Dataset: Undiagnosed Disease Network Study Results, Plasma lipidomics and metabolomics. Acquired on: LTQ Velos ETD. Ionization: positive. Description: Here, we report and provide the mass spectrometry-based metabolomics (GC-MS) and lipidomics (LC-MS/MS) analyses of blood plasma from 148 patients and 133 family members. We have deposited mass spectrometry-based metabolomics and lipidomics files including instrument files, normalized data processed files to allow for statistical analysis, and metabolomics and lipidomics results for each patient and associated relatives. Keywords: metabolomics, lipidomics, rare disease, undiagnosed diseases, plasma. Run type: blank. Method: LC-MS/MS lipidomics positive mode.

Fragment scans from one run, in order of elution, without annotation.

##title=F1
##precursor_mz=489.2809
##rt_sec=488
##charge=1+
#m/z, int
480.8526, 55
472.2795, 48
471.3360, 100
461.4171, 4
454.3431, 9
453.3996, 15
445.3670, 11
443.4131, 8
433.1744, 5
431.3189, 13
430.4641, 4
429.0939, 21
426.2776, 4
415.1292, 8
413.2334, 6
412.2342, 6
401.2203, 25
376.8849, 5
359.1562, 13
357.3592, 4
335.2975, 5
329.2206, 5
317.1684, 6
301.2252, 4
285.2208, 4
283.0683, 10
269.2829, 5
255.1834, 4

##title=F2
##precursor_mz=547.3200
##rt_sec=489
#m/z, int
530.2626, 54
529.2244, 100
512.3301, 10
511.2965, 12
503.2126, 7
501.5839, 7
489.2747, 11
487.2614, 19
485.5606, 5
473.3197, 5
459.1970, 14
453.2621, 5
447.3554, 4
443.3203, 5
433.3454, 6
427.2462, 4
417.3283, 18
415.2649, 9
393.1739, 4
389.0631, 4
359.2443, 5
347.0142, 6
321.2217, 3
304.9542, 4
303.2115, 4
285.2210, 5
269.0082, 3
211.1729, 4

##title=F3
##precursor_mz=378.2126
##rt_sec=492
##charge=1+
#m/z, int
361.1484, 69
360.2406, 100
343.2519, 17
341.3264, 6
333.3112, 10
320.3274, 6
318.1597, 22
290.2278, 7
289.2789, 9
248.1841, 34
231.0998, 12
207.1951, 6
195.1193, 5
171.2162, 7
169.2051, 6
157.1274, 28
155.1535, 10
142.0932, 11
141.1418, 27
137.0658, 9
123.1418, 25
117.1227, 9
115.0442, 37
113.0366, 22
111.1280, 17
101.1118, 19
99.0232, 41
97.0924, 34

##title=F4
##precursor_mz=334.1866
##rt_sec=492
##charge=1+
#m/z, int
317.2043, 100
316.2004, 61
306.1090, 14
299.2367, 25
298.2256, 12
274.2347, 8
267.1356, 8
258.8543, 8
257.0276, 18
215.1034, 15
187.1953, 8
171.0955, 34
169.1481, 23
167.0548, 12
157.0391, 7
155.1352, 11
153.1111, 8
149.0738, 24
141.1157, 10
125.0604, 8
123.1357, 8
115.0163, 23
113.1003, 24
111.0785, 15
109.0950, 12
101.1204, 31
99.0730, 12
97.0715, 39

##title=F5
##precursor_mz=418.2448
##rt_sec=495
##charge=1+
#m/z, int
402.2196, 33
401.3457, 100
391.3513, 12
384.2730, 13
383.3115, 19
377.3257, 5
375.3273, 5
373.3576, 14
363.2060, 35
361.2145, 10
359.2690, 21
357.2711, 6
345.2626, 5
342.2570, 5
331.3637, 12
307.1872, 5
305.2773, 5
293.2432, 5
291.2928, 5
275.2399, 7
261.1151, 5
247.1738, 5
233.2217, 6
165.0639, 5
151.0641, 4
149.1777, 5
127.0707, 9
123.0710, 8

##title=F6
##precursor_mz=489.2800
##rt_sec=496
#m/z, int
481.4696, 9
480.7175, 76
472.1990, 56
471.3145, 100
470.5135, 14
461.3838, 7
455.3258, 5
454.2437, 17
453.2884, 15
445.3015, 18
443.1797, 12
431.3105, 20
429.1624, 26
427.4562, 7
417.2727, 7
414.9739, 11
413.2720, 8
401.0005, 71
389.2562, 5
377.3582, 9
361.1206, 8
359.2183, 17
339.3340, 6
317.1926, 6
269.0962, 6
259.1223, 8
183.0884, 6
123.0643, 8

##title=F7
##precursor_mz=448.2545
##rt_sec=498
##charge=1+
#m/z, int
431.2919, 100
430.3864, 42
429.4936, 19
413.3086, 35
412.3139, 7
403.2979, 12
401.2244, 8
388.2446, 8
385.3831, 7
381.2780, 13
371.2081, 10
318.2177, 34
308.1903, 8
290.2219, 28
289.1633, 17
229.2131, 7
204.1424, 7
169.1146, 24
157.0338, 15
142.1747, 14
141.1180, 29
123.1145, 13
115.0769, 12
113.0118, 15
111.0416, 10
101.1138, 9
99.0538, 18
97.0804, 18

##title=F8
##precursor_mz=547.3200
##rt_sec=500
#m/z, int
538.5998, 12
536.4351, 5
530.2626, 46
529.3960, 100
528.5699, 12
512.3061, 10
511.2865, 10
503.4779, 8
502.6082, 6
501.4314, 11
489.3824, 17
487.2676, 22
485.4323, 6
473.4275, 8
471.3285, 4
459.3196, 15
433.3482, 6
417.2030, 22
387.2302, 6
361.2718, 6
359.1587, 5
357.2534, 5
355.3186, 5
349.2227, 6
329.2066, 5
309.1580, 4
269.1620, 4
265.2380, 5

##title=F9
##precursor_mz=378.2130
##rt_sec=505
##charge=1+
#m/z, int
361.2887, 91
360.2575, 100
359.3251, 12
343.2236, 17
342.1317, 11
318.2733, 41
315.3171, 19
290.3196, 14
248.1202, 51
220.2046, 10
196.2360, 14
195.2093, 17
176.0745, 12
171.0038, 14
159.1421, 13
157.0322, 56
155.1950, 12
142.1417, 23
141.1353, 28
139.1205, 17
137.1041, 17
131.0857, 14
123.0852, 43
115.1166, 75
113.0986, 69
101.1217, 41
99.1373, 65
95.1141, 34

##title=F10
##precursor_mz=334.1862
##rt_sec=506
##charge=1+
#m/z, int
317.2340, 100
316.2126, 62
299.2425, 13
298.1559, 7
292.2108, 7
288.2183, 5
276.1463, 5
274.1826, 9
241.2300, 5
221.1731, 4
215.2207, 6
204.1965, 13
185.0583, 4
171.1642, 24
169.1453, 25
167.1914, 19
157.1360, 11
155.0264, 6
149.0671, 6
143.1779, 6
141.1244, 7
123.1637, 16
115.1387, 18
113.0901, 20
111.1010, 9
109.0759, 11
99.1137, 19
97.0907, 32

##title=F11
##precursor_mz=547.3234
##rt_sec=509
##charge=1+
#m/z, int
538.9988, 12
538.2011, 12
530.3472, 50
529.5197, 100
528.5785, 22
512.2888, 15
511.3783, 11
503.2165, 15
501.4994, 9
489.1007, 22
487.2706, 25
485.3604, 7
473.2923, 5
472.2322, 5
471.3257, 9
470.2998, 5
459.3980, 18
447.2766, 11
443.3355, 7
433.1654, 10
427.1885, 5
417.2581, 25
401.2218, 6
379.2952, 5
357.2659, 5
267.0901, 5
255.1584, 5
250.7380, 5

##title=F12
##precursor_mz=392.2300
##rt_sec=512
#m/z, int
384.1348, 8
375.1584, 97
374.3197, 100
373.4371, 20
357.1208, 31
355.8992, 12
334.2472, 12
332.1808, 12
328.9756, 9
304.2409, 8
280.1989, 22
279.1694, 8
262.1874, 13
260.8703, 8
169.1750, 8
166.9836, 9
157.0480, 18
149.1025, 18
127.1330, 12
125.1066, 8
123.0985, 9
115.1142, 16
113.0589, 34
111.0825, 12
109.0719, 8
101.1406, 10
99.0621, 25
97.0963, 24

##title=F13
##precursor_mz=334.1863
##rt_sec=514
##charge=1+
#m/z, int
317.1519, 100
316.2421, 74
299.2409, 19
292.2681, 12
276.2599, 12
274.3378, 19
257.3249, 13
243.1749, 8
215.2073, 13
210.1395, 8
204.1731, 20
189.2095, 10
171.0739, 45
169.1136, 39
167.1465, 32
165.1277, 11
157.1298, 36
155.1711, 8
151.0389, 9
149.0821, 23
141.1675, 11
139.1135, 13
123.1418, 14
115.1528, 31
109.0969, 14
101.1268, 33
99.0999, 21
95.1309, 8

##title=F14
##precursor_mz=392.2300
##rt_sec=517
#m/z, int
375.2338, 100
374.3359, 88
357.2852, 35
356.4179, 12
346.4095, 6
335.2102, 7
332.4030, 17
329.3150, 7
316.7665, 7
280.1370, 18
279.2118, 9
262.2333, 12
231.1951, 6
171.0932, 8
169.1586, 11
157.0178, 21
150.0978, 7
149.1433, 12
141.0469, 7
127.1494, 7
125.0847, 8
115.1327, 13
113.0372, 29
111.1386, 9
109.0783, 6
101.0555, 7
99.0802, 20
97.0961, 13

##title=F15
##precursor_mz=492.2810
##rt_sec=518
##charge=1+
#m/z, int
483.7632, 14
475.3790, 78
474.4096, 100
473.4138, 22
457.2554, 27
456.3638, 8
448.4604, 6
447.4797, 7
434.4002, 7
432.2802, 29
429.2104, 7
425.2824, 7
415.2591, 9
404.2382, 10
403.3685, 6
392.4206, 6
378.3212, 7
362.2113, 36
287.2002, 7
248.1463, 7
215.1414, 6
169.1056, 9
157.1429, 19
153.1388, 7
123.0870, 17
115.1458, 10
113.1034, 17
111.0870, 9

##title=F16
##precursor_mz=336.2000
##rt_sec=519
#m/z, int
319.1617, 40
318.1861, 100
308.0705, 6
301.3038, 6
300.3476, 17
294.3198, 4
290.3110, 7
278.2559, 10
277.1451, 5
276.2125, 10
275.2128, 4
261.1503, 6
259.2621, 4
249.1505, 4
248.2823, 5
236.2227, 4
229.1802, 4
222.2241, 7
220.0250, 4
204.1861, 5
196.1842, 4
169.0609, 5
163.9260, 6
159.1905, 5
113.1198, 4
111.1392, 4
99.1280, 7
97.0815, 6

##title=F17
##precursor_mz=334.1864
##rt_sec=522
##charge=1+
#m/z, int
317.1568, 100
316.1690, 56
299.2010, 16
289.2176, 7
288.2375, 8
274.1429, 13
245.1101, 9
243.0113, 8
220.1865, 7
215.0666, 12
204.1088, 16
171.1610, 29
169.1111, 28
167.0729, 13
157.1081, 18
155.1522, 8
149.0513, 20
139.1379, 8
131.1432, 11
124.9328, 11
123.1576, 10
115.0723, 28
113.0773, 19
111.1231, 11
109.0969, 21
101.0592, 33
99.0503, 16
97.0562, 52

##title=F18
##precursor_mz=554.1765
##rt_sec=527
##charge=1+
#m/z, int
545.9985, 4
537.3948, 100
536.3740, 41
535.3910, 18
519.3793, 10
518.7006, 7
509.4462, 8
508.4918, 6
507.1823, 5
496.2872, 9
494.3546, 15
493.3397, 11
491.4245, 5
480.2612, 4
479.1888, 5
466.2733, 4
465.3148, 5
439.2241, 6
424.1328, 9
422.9412, 6
421.2534, 4
382.2147, 4
371.1208, 13
365.3236, 6
353.3004, 5
325.2281, 5
309.2239, 4
307.1328, 4

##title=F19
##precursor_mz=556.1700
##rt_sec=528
#m/z, int
547.9440, 8
547.2402, 19
539.4011, 100
538.4593, 31
537.4763, 10
521.4012, 15
520.3333, 4
498.4072, 4
497.1828, 5
496.2522, 5
495.1455, 6
493.4684, 4
481.0485, 5
468.2475, 5
467.2882, 6
451.4911, 3
426.3493, 4
425.2790, 5
373.2536, 3
371.3076, 5
367.3911, 4
366.2375, 6
365.2836, 4
341.2737, 3
325.3431, 3
311.3284, 5
309.2297, 4
267.1749, 3

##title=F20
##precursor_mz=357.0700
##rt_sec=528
#m/z, int
357.0684, 100
341.0362, 2
299.9588, 1
287.0070, 36
286.0101, 11
285.0099, 12
270.9763, 1
268.9966, 18
267.9996, 6
266.9997, 4
195.1584, 1
181.8269, 1
161.8011, 1
159.9750, 1
158.0919, 1
153.0549, 1

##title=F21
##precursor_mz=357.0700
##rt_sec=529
#m/z, int
348.6956, 4
341.0682, 11
340.2405, 7
339.2350, 48
313.1917, 4
311.2275, 15
300.9938, 4
297.1928, 13
296.3221, 6
287.0968, 25
286.2935, 4
284.8643, 10
283.2777, 7
279.2345, 6
271.1086, 8
270.0040, 4
269.0270, 100
267.9917, 18
267.0588, 19
265.2044, 6
253.2216, 4
247.1777, 4
239.1915, 3
225.1815, 8
223.1910, 5
197.2247, 5
181.1211, 5
123.0433, 5

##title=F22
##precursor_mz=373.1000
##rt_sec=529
#m/z, int
357.0681, 100
356.0763, 2
341.0349, 3
335.7253, 2
327.1817, 2
315.9072, 2
301.0661, 2
287.0071, 45
286.0104, 7
285.0092, 11
284.2677, 15
283.2635, 67
283.0465, 2
268.9964, 20
267.9984, 3
266.9997, 6
262.9977, 1
254.9826, 2
94.0873, 2

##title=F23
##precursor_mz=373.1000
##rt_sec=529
#m/z, int
357.0868, 100
356.3141, 7
355.1824, 5
313.1446, 1
284.2556, 4
283.2939, 11

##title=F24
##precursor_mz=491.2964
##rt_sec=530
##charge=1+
#m/z, int
484.0103, 16
475.2577, 70
474.3948, 100
473.4421, 20
457.1865, 26
456.2669, 9
447.3484, 8
446.3201, 7
439.2862, 6
434.3656, 10
432.3404, 19
431.6789, 6
425.3950, 7
416.8127, 8
415.2059, 8
404.3685, 10
403.2802, 5
362.2107, 28
361.3181, 6
248.1487, 6
165.0864, 5
157.0780, 14
141.1192, 6
139.1515, 7
123.0478, 13
115.1036, 7
113.1171, 13
111.0674, 12

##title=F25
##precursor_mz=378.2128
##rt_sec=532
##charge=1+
#m/z, int
363.2931, 7
361.1733, 87
360.2326, 100
343.2409, 26
327.2532, 11
321.3073, 8
319.3840, 8
318.3499, 31
316.2473, 12
315.3318, 11
311.3109, 17
295.3133, 10
195.2218, 11
179.1593, 12
157.1767, 54
155.1816, 21
142.1895, 8
141.1299, 27
125.1113, 10
123.1322, 46
121.1625, 10
115.1421, 59
114.1532, 8
111.1424, 28
101.1177, 25
99.9707, 9
99.0658, 100
95.1128, 12

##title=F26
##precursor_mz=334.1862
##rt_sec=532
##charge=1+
#m/z, int
317.1544, 100
316.2184, 78
306.3232, 6
304.9123, 5
299.2068, 9
288.2578, 9
274.2243, 13
267.1640, 7
259.1661, 6
257.0966, 7
215.1414, 5
204.1173, 13
171.1330, 27
169.1650, 18
167.1606, 6
157.1209, 20
155.1641, 8
148.8984, 20
141.1550, 7
137.0587, 6
131.0758, 7
125.1207, 9
113.1043, 9
111.1108, 17
109.0996, 10
101.1212, 38
99.0907, 15
72.9382, 6

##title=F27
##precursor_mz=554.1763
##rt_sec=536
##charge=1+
#m/z, int
406.4617, 30
393.2240, 33
367.0628, 41
309.1281, 33
293.0457, 42
283.2632, 46
282.2947, 28
261.0699, 57
201.1947, 28
197.9608, 30
195.9473, 32
133.0858, 100
123.0414, 39
95.8996, 25

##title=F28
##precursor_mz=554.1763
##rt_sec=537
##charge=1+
#m/z, int
537.4597, 100
536.4537, 24
535.4512, 13
519.4056, 9
518.5936, 5
509.4728, 6
508.3584, 4
496.3825, 9
495.3608, 4
494.2727, 8
493.3358, 4
491.5219, 3
466.2841, 4
465.2859, 8
439.2257, 4
433.2214, 5
424.3791, 4
423.3783, 6
365.2595, 5
351.2594, 3
337.2362, 3
310.2940, 3
309.2077, 7
307.1442, 5
295.2657, 3
294.1267, 4
293.1186, 7
281.1801, 4

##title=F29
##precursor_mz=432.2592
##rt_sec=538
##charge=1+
#m/z, int
424.6951, 5
416.2130, 72
415.3269, 100
405.3613, 6
398.2329, 11
397.3542, 10
389.2206, 12
387.3679, 11
375.2390, 14
374.1477, 5
373.0962, 20
369.3034, 5
359.2018, 5
358.3406, 4
355.2217, 5
345.2422, 13
333.3171, 5
322.9942, 7
320.8499, 12
318.8778, 5
307.2321, 5
303.1876, 10
275.0152, 7
167.1605, 4
137.0280, 4
127.0431, 6
123.1534, 7
113.1195, 4

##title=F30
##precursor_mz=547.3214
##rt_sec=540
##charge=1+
#m/z, int
538.6937, 13
530.3714, 53
529.4583, 100
528.6982, 26
515.4162, 5
512.2943, 16
511.3931, 11
503.3391, 11
501.4537, 10
489.3531, 29
487.2373, 34
485.3621, 11
484.3410, 6
473.3838, 9
471.3206, 6
459.2679, 19
447.3100, 11
417.3169, 28
415.1615, 5
409.0874, 7
403.3997, 5
345.2612, 8
319.1215, 5
303.1975, 6
277.2153, 5
269.2536, 5
195.0782, 6
123.0979, 9

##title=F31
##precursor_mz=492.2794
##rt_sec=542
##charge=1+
#m/z, int
484.1839, 6
483.3725, 13
475.3160, 56
474.4502, 100
473.4281, 23
457.2472, 20
456.3926, 7
447.3437, 9
434.2993, 7
432.2059, 20
425.2821, 6
418.3299, 7
417.3232, 6
415.3127, 7
404.2505, 9
403.3407, 9
362.3291, 27
361.3631, 5
287.2238, 6
245.0771, 6
171.0358, 6
157.0973, 14
141.0804, 5
131.1007, 6
127.0781, 6
125.1104, 5
113.0423, 15
111.0561, 12

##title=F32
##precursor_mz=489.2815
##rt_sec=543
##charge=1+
#m/z, int
480.8152, 52
472.2915, 54
471.2834, 100
461.3820, 6
457.3615, 5
454.3436, 16
453.3412, 10
447.2846, 5
445.4266, 8
443.4686, 7
433.3921, 4
431.3317, 20
430.3063, 5
429.1494, 13
426.3182, 4
418.8751, 5
415.3695, 10
401.0630, 47
389.1968, 4
387.2934, 7
377.2929, 8
359.2660, 9
357.2206, 6
329.1613, 4
317.2170, 4
303.2813, 4
270.2342, 4
269.2594, 5

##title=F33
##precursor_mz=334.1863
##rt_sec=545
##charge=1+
#m/z, int
317.2097, 100
316.2001, 68
299.1611, 21
298.0974, 6
276.2172, 6
274.2557, 16
273.2950, 6
271.1568, 6
266.7885, 10
243.1687, 6
215.0046, 14
204.2187, 6
187.1151, 10
171.0894, 20
169.1815, 18
167.0647, 18
157.1542, 20
155.1760, 8
149.0747, 16
141.1361, 9
139.1230, 9
131.1226, 8
123.0989, 12
115.1153, 19
113.1124, 29
101.1105, 17
99.0894, 19
97.0410, 18

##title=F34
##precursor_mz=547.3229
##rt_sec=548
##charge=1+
#m/z, int
539.0085, 6
530.3036, 64
529.4728, 100
528.8665, 42
512.3522, 23
511.2853, 12
503.2090, 13
501.4319, 8
489.2914, 17
487.2463, 37
485.5794, 7
473.3629, 11
471.3135, 7
469.4674, 7
459.3222, 20
448.7923, 6
447.3790, 8
443.2552, 5
433.2792, 10
417.2075, 20
373.0864, 12
359.3132, 6
357.1765, 6
343.2215, 7
267.1387, 6
245.2751, 6
196.8606, 5
123.1496, 6

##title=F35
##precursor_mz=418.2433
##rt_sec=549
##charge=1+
#m/z, int
410.3952, 3
402.3088, 30
401.3362, 100
400.4688, 4
384.3975, 6
383.4316, 12
377.2362, 4
375.2199, 6
373.3468, 10
363.3290, 12
361.1843, 12
359.3067, 13
345.1875, 6
342.3680, 4
331.2820, 7
319.2522, 3
299.2908, 5
295.3098, 3
289.2516, 4
285.2854, 3
279.1624, 4
275.2027, 10
261.0659, 5
213.1747, 3
195.1649, 4
149.1737, 3
127.1396, 4
123.1339, 6

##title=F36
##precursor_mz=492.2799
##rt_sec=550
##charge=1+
#m/z, int
484.0003, 27
483.3412, 19
475.2931, 68
474.4041, 100
473.3679, 23
457.2807, 21
456.0472, 9
448.2978, 7
447.2560, 10
446.3108, 6
445.4307, 8
434.3283, 8
433.4013, 7
432.2968, 23
425.3025, 8
418.2769, 8
415.3941, 14
404.3779, 9
362.2990, 39
248.1685, 9
171.1245, 7
169.0761, 7
157.0139, 15
139.1157, 7
123.1368, 17
115.0965, 8
113.0228, 10
111.1376, 10

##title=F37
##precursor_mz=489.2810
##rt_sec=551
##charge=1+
#m/z, int
480.9014, 45
472.2939, 53
471.3061, 100
459.4698, 4
457.4655, 5
454.4346, 11
453.3818, 9
447.3874, 4
445.2052, 4
443.2869, 6
431.3485, 19
429.3427, 17
425.7817, 4
419.5110, 4
407.0752, 6
401.0721, 56
389.3430, 5
385.3485, 4
369.0643, 4
367.4381, 4
359.3203, 9
357.2531, 4
327.3111, 5
317.1482, 5
245.1852, 4
239.2848, 4
227.1906, 4
123.1498, 5

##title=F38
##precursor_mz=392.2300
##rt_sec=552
#m/z, int
384.2810, 8
375.1668, 100
374.2485, 90
373.3080, 17
357.1659, 34
356.2299, 12
346.2946, 12
341.2676, 8
334.3695, 10
333.2571, 8
332.3057, 28
331.2420, 10
280.1765, 27
279.1997, 10
278.1380, 9
262.1651, 15
195.1875, 9
169.1649, 9
157.0204, 31
149.0274, 20
127.1380, 10
123.0344, 8
115.1120, 12
113.0428, 35
111.1247, 14
109.1100, 10
99.0731, 23
97.0777, 21

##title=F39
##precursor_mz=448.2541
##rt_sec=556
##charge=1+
#m/z, int
439.6812, 8
432.1892, 7
431.2742, 100
430.5204, 55
429.6893, 18
413.3522, 22
403.3474, 9
397.3080, 8
388.2878, 15
385.3163, 10
371.2103, 14
318.2216, 35
290.2511, 20
289.1804, 18
204.0788, 12
187.1358, 7
169.1144, 31
157.0155, 20
141.1109, 21
137.1506, 8
125.0575, 11
123.1155, 17
115.1278, 15
113.0058, 15
111.0846, 11
109.1090, 13
99.1267, 22
97.0855, 13

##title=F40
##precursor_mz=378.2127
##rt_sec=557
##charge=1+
#m/z, int
361.3221, 100
360.3917, 57
359.7040, 9
343.1668, 24
342.2472, 10
322.2024, 8
320.2097, 8
318.3258, 26
304.2671, 7
290.3599, 10
248.2054, 24
247.1329, 7
231.2177, 13
222.2732, 8
169.1620, 7
165.1544, 8
142.1861, 9
141.1181, 43
139.0879, 9
137.1280, 9
131.0845, 7
123.1381, 25
115.1569, 53
113.0637, 42
101.1413, 29
99.1030, 46
97.1361, 42
95.1257, 13

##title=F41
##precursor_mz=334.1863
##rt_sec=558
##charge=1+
#m/z, int
317.2588, 100
316.2215, 74
299.1023, 15
274.2369, 11
271.2788, 6
246.2906, 7
242.8414, 12
229.2257, 6
215.2147, 9
204.1642, 10
193.2058, 7
171.1890, 12
168.9880, 26
167.1957, 27
164.2040, 7
157.1550, 20
155.1171, 11
150.0939, 6
149.1688, 19
141.1513, 11
139.1423, 11
129.1114, 7
123.1069, 11
115.1464, 12
113.1380, 19
111.0769, 9
109.1266, 38
99.1057, 24

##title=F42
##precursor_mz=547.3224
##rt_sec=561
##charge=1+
#m/z, int
539.1036, 7
530.2876, 52
529.4507, 100
528.6984, 22
512.3358, 10
511.5603, 7
503.3975, 13
501.3894, 7
489.2777, 15
487.3840, 26
485.4531, 10
473.2556, 11
471.3256, 5
459.2518, 18
447.4266, 8
417.2674, 26
415.3033, 6
403.2770, 5
387.1632, 5
377.2691, 5
373.1872, 5
359.3129, 5
347.1171, 5
341.2128, 5
327.1123, 5
309.1466, 7
303.2095, 5
269.0786, 5

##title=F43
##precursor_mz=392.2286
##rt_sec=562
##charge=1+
#m/z, int
375.2448, 100
374.3053, 82
373.3713, 10
357.2292, 32
356.1271, 15
346.3820, 9
334.7419, 9
332.2610, 16
329.2082, 14
304.2906, 7
280.2185, 17
279.2487, 11
262.2229, 14
195.1696, 11
185.1413, 7
167.1069, 10
157.1639, 27
150.0440, 9
149.0581, 19
141.1774, 8
125.1301, 8
123.1408, 12
115.1390, 15
113.1194, 32
111.0649, 11
109.0609, 11
99.1329, 22
97.1332, 19

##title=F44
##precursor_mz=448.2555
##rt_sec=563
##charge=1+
#m/z, int
432.0743, 21
431.2345, 100
430.4189, 52
429.3912, 15
413.1832, 33
412.4614, 11
403.2895, 11
397.3026, 9
381.2280, 12
373.1786, 9
371.2090, 12
318.0999, 35
290.2630, 24
289.1808, 12
204.1795, 9
186.9199, 8
171.2112, 9
169.1196, 31
157.0879, 19
142.1483, 9
123.0427, 15
115.1378, 15
113.0281, 18
110.9795, 9
109.1248, 14
101.0854, 8
99.0233, 18
97.0582, 14

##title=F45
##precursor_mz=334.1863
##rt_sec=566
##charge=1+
#m/z, int
317.1239, 100
316.2076, 67
306.2822, 7
299.2042, 24
288.2990, 6
276.2820, 12
258.2315, 7
257.1675, 8
234.2828, 7
206.2342, 7
204.1592, 19
171.1401, 22
169.1122, 23
167.1583, 17
165.2156, 5
157.0385, 14
149.0536, 17
131.0122, 6
127.1181, 6
123.1354, 16
115.1578, 24
113.1059, 25
111.0904, 7
109.1114, 20
101.0636, 28
99.0745, 19
97.0800, 32
95.0757, 6

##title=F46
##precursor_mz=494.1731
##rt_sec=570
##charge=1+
#m/z, int
488.5350, 20
479.4767, 7
477.3118, 70
476.4146, 100
475.4929, 81
459.3870, 11
458.5125, 20
457.4225, 10
450.3911, 13
449.4838, 12
435.2985, 17
434.3729, 26
431.4517, 8
422.3411, 6
420.3867, 10
418.3824, 6
417.3292, 7
379.2721, 6
364.3224, 14
335.3013, 8
321.2424, 10
310.3231, 7
306.2846, 8
279.1488, 7
265.2922, 10
264.1937, 7
195.1973, 7
123.1032, 9

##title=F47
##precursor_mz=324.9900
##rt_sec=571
#m/z, int
324.9869, 100
309.9632, 1
237.1101, 1
193.0838, 1
123.0417, 1

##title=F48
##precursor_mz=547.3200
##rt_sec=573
#m/z, int
538.5045, 9
530.2631, 68
529.2775, 100
512.2532, 15
511.4789, 10
510.7312, 5
503.1505, 10
501.4519, 7
489.3454, 15
488.7000, 5
487.2875, 21
473.3910, 8
471.1945, 8
459.3896, 20
447.3605, 6
433.1890, 5
417.3156, 23
415.2897, 5
403.3352, 5
401.2567, 5
377.3199, 6
361.3088, 5
357.3199, 5
355.2511, 6
343.2978, 5
329.3596, 5
309.1658, 5
123.0431, 5

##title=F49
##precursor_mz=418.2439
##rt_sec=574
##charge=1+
#m/z, int
410.4972, 5
402.2120, 40
401.3241, 100
400.4200, 7
391.3118, 4
384.3144, 6
383.2829, 12
377.3035, 6
375.3597, 7
373.3249, 10
363.2176, 17
361.3459, 11
359.1905, 22
355.2458, 3
345.1529, 9
331.2076, 10
319.1393, 5
305.0761, 7
299.2434, 5
291.2683, 6
283.3057, 3
279.3107, 6
275.1393, 7
265.1395, 3
263.2085, 4
177.1922, 6
149.1592, 4
123.1288, 10

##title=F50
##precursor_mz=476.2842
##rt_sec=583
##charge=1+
#m/z, int
468.6561, 5
460.2810, 48
459.3632, 100
442.3104, 7
441.4132, 9
433.3451, 8
431.3391, 6
421.3299, 3
419.2485, 14
417.3733, 17
416.7051, 6
415.3470, 5
403.3029, 5
399.6820, 4
389.1216, 6
377.2340, 6
363.2355, 5
349.2673, 3
347.2401, 9
346.3561, 3
307.2811, 4
283.2954, 3
271.2180, 3
255.2541, 4
233.2703, 3
153.1145, 3
137.0645, 4
123.1644, 6

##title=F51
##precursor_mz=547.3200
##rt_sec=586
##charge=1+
#m/z, int
538.3577, 6
530.3541, 52
529.4749, 100
528.7400, 19
512.3539, 12
511.3872, 18
503.3966, 13
501.4044, 7
489.3084, 18
488.3505, 5
487.2206, 29
485.5381, 7
484.6579, 4
473.2687, 12
471.2929, 6
459.3503, 17
447.4340, 4
443.3170, 5
433.2861, 11
417.2594, 22
405.2657, 6
375.1357, 4
373.1996, 4
362.2435, 5
361.2605, 5
309.3383, 6
301.2584, 5
267.2357, 6
